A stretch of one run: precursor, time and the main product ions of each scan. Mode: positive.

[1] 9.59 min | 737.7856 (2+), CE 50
261.0879 100,
262.0907 5

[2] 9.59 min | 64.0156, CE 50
51.0641 100,
53.7116 85

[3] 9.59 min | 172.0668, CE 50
60.0565 70,
67.0543 15,
77.0273 100,
78.0364 19,
107.0650 27,
154.0440 16

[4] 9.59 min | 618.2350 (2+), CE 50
208.3616 25,
228.4261 32,
261.0887 100,
732.5529 27,
1160.4387 25

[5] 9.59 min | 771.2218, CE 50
264.9792 5,
293.0083 4,
295.0254 100,
336.0512 5,
533.1227 22

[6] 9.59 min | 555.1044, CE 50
99.8297 9,
211.2281 9,
317.0075 100

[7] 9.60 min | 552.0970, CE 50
107.9099 45,
115.8585 40,
261.0871 65,
332.0123 100,
422.0139 57,
452.0233 54,
493.9590 52

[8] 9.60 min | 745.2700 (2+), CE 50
196.0331 20,
206.2599 17,
217.9604 19,
243.8264 18,
247.0931 24,
247.7628 18,
261.0873 100,
277.0619 40,
311.5249 18,
443.5093 19,
825.0400 21,
852.7493 19,
1301.5408 21

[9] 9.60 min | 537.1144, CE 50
167.9277 4,
297.0222 37,
298.0238 7,
299.0168 100,
340.0465 9,
537.1173 9

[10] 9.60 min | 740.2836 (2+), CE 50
261.0876 100,
262.0913 48,
263.0840 42,
264.0893 22,
1036.1777 6

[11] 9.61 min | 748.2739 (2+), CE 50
261.0875 100,
283.0700 91,
461.1006 32,
836.5001 35,
873.1365 33

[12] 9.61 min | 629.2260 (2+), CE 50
159.2197 81,
228.4305 98,
285.5474 81,
347.1113 74,
414.2824 82,
452.6293 80,
459.9464 86,
638.2971 94,
696.9828 79,
987.6298 100

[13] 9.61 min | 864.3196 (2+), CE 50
169.5690 8,
216.5359 8,
261.0888 100,
277.0606 60,
305.5939 8,
363.5496 9,
708.6329 9,
754.3210 8,
844.3214 10

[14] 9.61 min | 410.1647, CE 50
77.0279 21,
239.1059 100,
249.0552 18,
354.3296 22

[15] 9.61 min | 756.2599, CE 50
131.1049 64,
277.0614 100,
279.0591 94,
567.5750 49,
591.7364 63

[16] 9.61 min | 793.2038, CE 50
301.1068 10,
317.0063 100,
427.9219 9,
543.4150 9,
555.1069 19,
593.8684 8,
636.3628 8,
675.2095 8

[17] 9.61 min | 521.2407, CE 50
63.9235 8,
262.7789 8,
283.0701 100,
437.0944 10

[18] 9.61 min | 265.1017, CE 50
73.9594 8,
114.0725 16,
246.0078 7,
247.0919 100

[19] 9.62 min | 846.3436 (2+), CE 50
239.1060 100,
261.0876 47,
353.5424 12,
522.2169 12,
539.7036 12

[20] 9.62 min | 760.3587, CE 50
188.0539 16,
239.1061 73,
283.0702 100,
284.0727 41,
432.3305 19,
459.2498 19

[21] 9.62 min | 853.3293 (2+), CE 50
239.1061 100,
265.8524 7,
277.0612 51,
515.1523 14,
667.4457 8,
693.3786 7,
1349.4692 8

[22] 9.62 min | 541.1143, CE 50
64.9772 7,
112.1497 8,
128.0941 15,
130.9951 6,
149.1357 7,
272.9710 10,
275.8457 6,
301.0061 11,
303.0161 100,
397.2319 7,
541.1149 12

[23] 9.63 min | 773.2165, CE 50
126.8526 6,
158.9318 7,
221.9311 6,
248.9143 7,
295.0260 25,
296.0260 33,
297.0211 100,
298.0233 78,
461.0526 7,
535.1234 13,
536.1218 39,
560.5812 7

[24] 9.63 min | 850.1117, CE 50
144.4546 100,
330.5440 94

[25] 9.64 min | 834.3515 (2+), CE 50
173.0754 4,
201.8713 5,
237.9375 5,
239.1062 100,
479.9616 4

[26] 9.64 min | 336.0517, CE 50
64.3544 77,
66.0609 92,
70.9087 100,
81.2385 97,
120.3071 92,
138.6502 99

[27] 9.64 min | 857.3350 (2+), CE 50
202.0250 55,
228.4257 61,
261.0876 100,
262.0911 64,
315.6645 60,
382.2226 59,
611.5466 53,
845.1630 54

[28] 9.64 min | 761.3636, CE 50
107.6544 100,
151.3723 86,
157.5168 89,
164.2507 92,
189.9805 83,
600.7423 90

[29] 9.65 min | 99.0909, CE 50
42.5583 100,
63.1575 100

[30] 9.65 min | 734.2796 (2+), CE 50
194.6552 7,
228.4178 9,
228.4434 8,
239.1063 100,
277.0528 59,
278.0571 7,
295.0641 11,
515.1512 73,
516.1526 11,
877.6507 8

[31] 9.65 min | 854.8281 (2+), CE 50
181.4500 11,
208.3362 13,
229.9568 11,
239.1057 100,
240.1100 24,
277.0623 66,
282.4681 12,
515.1544 14,
610.5063 12,
616.1755 17

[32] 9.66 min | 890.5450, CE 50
94.2349 94,
136.1470 85,
759.6249 100,
874.7209 98

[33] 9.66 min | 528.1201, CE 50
157.1336 49,
222.7695 39,
260.0113 100,
479.3568 37

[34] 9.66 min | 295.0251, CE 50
144.9904 6,
148.8714 6,
164.1308 6,
264.9803 8,
295.0249 100

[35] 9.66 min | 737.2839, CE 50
157.1334 4,
261.0877 100

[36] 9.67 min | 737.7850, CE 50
157.1334 4,
261.0877 100,
262.0909 6

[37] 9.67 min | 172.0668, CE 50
44.7596 19,
60.0566 39,
77.0273 100,
126.1015 22

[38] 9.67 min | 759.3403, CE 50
239.1064 38,
272.2090 21,
283.0675 100,
607.9608 19

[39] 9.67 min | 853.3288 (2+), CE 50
239.1053 100,
277.0611 29,
336.6967 19,
602.0643 18

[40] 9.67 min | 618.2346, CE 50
96.1117 83,
120.0716 94,
121.9372 96,
261.0838 100,
400.7948 98

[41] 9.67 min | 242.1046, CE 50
70.0652 60,
88.0758 93,
96.1239 37,
131.1183 100,
224.2707 41

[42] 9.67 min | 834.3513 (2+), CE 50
225.1597 8,
239.1062 100,
240.1085 21,
291.2255 8,
817.4260 9

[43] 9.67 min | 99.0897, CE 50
40.0305 89,
46.2409 100,
58.1233 100,
60.8796 99,
84.3839 100,
91.2217 92,
94.6750 92

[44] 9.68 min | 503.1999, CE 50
112.1008 6,
239.1072 30,
247.0918 100,
258.2025 6,
265.1048 7

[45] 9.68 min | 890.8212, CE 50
180.9345 92,
321.0230 83,
348.7097 100,
668.1183 85

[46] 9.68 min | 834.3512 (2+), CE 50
163.7754 11,
239.1057 100,
240.1071 21,
249.1938 12,
351.9431 13,
372.8409 12,
429.7581 12

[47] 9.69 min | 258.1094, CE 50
74.6714 16,
82.2966 13,
86.0964 33,
86.4984 14,
90.6192 14,
104.1067 100,
125.0000 40

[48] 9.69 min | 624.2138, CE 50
79.0515 46,
162.7986 54,
239.1052 100,
327.9673 51,
354.4025 53,
429.1866 49,
444.0611 53

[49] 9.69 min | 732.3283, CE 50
79.9630 79,
95.0128 78,
106.0547 90,
132.1206 100,
179.9434 78,
180.9810 82,
186.1915 87,
243.1135 84,
350.7294 87,
397.8103 79,
439.4796 77,
444.2119 91,
444.2820 80,
456.4238 86,
545.2355 78,
549.0361 96,
566.2971 88,
618.4792 88

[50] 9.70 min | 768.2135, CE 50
125.1077 14,
157.1339 38,
251.9863 23,
262.0071 74,
292.0276 100,
293.0253 39,
339.2673 10,
408.8923 12,
448.1500 24,
499.0997 14,
500.1025 12,
530.1196 69,
641.0496 11

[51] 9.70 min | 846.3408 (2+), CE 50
232.2941 12,
239.1057 100,
240.1098 22,
261.0865 88,
262.0906 13,
1052.8170 16

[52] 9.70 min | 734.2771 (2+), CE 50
161.0442 8,
229.6903 8,
239.1062 100,
240.1093 9,
277.0525 61,
295.0620 10,
468.7394 8,
515.1522 61

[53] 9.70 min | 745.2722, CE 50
141.8216 95,
261.0897 86,
430.4729 100

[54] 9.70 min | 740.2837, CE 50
79.0331 5,
158.1387 5,
241.1033 4,
261.0877 100,
262.0910 51,
263.0854 37,
264.0870 25,
308.9410 5,
328.7345 5

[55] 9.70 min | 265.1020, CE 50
56.7210 8,
75.0031 7,
114.0719 13,
215.5715 8,
247.0914 100

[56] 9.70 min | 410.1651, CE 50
172.0677 21,
239.1055 100,
343.9499 20,
376.2697 20

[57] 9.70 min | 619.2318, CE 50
105.0509 65,
205.8249 64,
553.9125 100,
557.6452 65,
607.6254 70

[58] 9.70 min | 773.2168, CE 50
297.0213 81,
298.0202 17,
299.0176 100,
333.9951 11,
535.1162 18,
537.1170 35,
753.0764 11

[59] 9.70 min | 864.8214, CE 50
231.0952 17,
261.0879 100,
277.0632 48,
507.5663 19

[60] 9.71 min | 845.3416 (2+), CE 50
202.9378 21,
239.1068 100,
249.7363 23,
261.0872 79,
834.7684 27,
890.8383 24,
898.4825 22,
1155.9509 22,
1379.7434 28,
1564.2513 27

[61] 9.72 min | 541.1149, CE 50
99.0372 8,
110.9718 8,
128.0944 18,
224.1093 8,
272.9689 11,
303.0163 100,
336.4062 7,
457.2123 9,
541.1173 22

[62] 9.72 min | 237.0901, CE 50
54.2826 18,
71.4993 19,
80.1664 18,
97.0762 70,
128.0942 100,
138.4974 18,
144.4523 19,
192.0562 24,
217.4945 20

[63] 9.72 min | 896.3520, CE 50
185.4434 75,
197.3792 100,
665.3486 86

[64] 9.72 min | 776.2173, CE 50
84.8013 30,
98.4202 32,
124.3568 28,
152.8430 35,
299.0186 100,
300.0174 53

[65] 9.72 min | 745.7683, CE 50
261.0861 100,
381.7569 84,
547.0228 83,
553.9239 92,
697.9631 82

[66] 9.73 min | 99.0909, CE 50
54.3076 88,
69.5378 100,
74.3232 88,
77.7069 95

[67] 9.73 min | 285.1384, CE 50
84.1098 27,
239.1070 33,
240.1089 100,
241.1038 92

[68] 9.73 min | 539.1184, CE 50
74.9648 4,
128.0949 14,
270.9717 10,
299.0045 9,
301.0194 100,
539.1172 14

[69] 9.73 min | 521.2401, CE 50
57.9736 21,
95.0333 19,
126.1369 19,
283.0693 100

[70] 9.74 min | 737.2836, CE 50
157.1334 4,
261.0878 100

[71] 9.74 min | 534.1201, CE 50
295.0256 29,
296.0243 100,
337.0497 6,
534.1226 8

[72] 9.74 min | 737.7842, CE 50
157.1336 4,
261.0878 100,
262.0906 6

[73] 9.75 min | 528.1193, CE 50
157.1343 55,
260.0128 100,
290.0226 45,
291.0295 65

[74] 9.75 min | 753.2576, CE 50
95.0707 98,
279.0578 100,
373.6535 88,
500.3960 87

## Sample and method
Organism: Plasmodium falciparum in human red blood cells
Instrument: Thermo Orbitrap Exploris 240
Strain: PfD7-GFP
Material: red blood cells
Time: 8 h
Health: infected
Treatment: vehicle (DMSO)
This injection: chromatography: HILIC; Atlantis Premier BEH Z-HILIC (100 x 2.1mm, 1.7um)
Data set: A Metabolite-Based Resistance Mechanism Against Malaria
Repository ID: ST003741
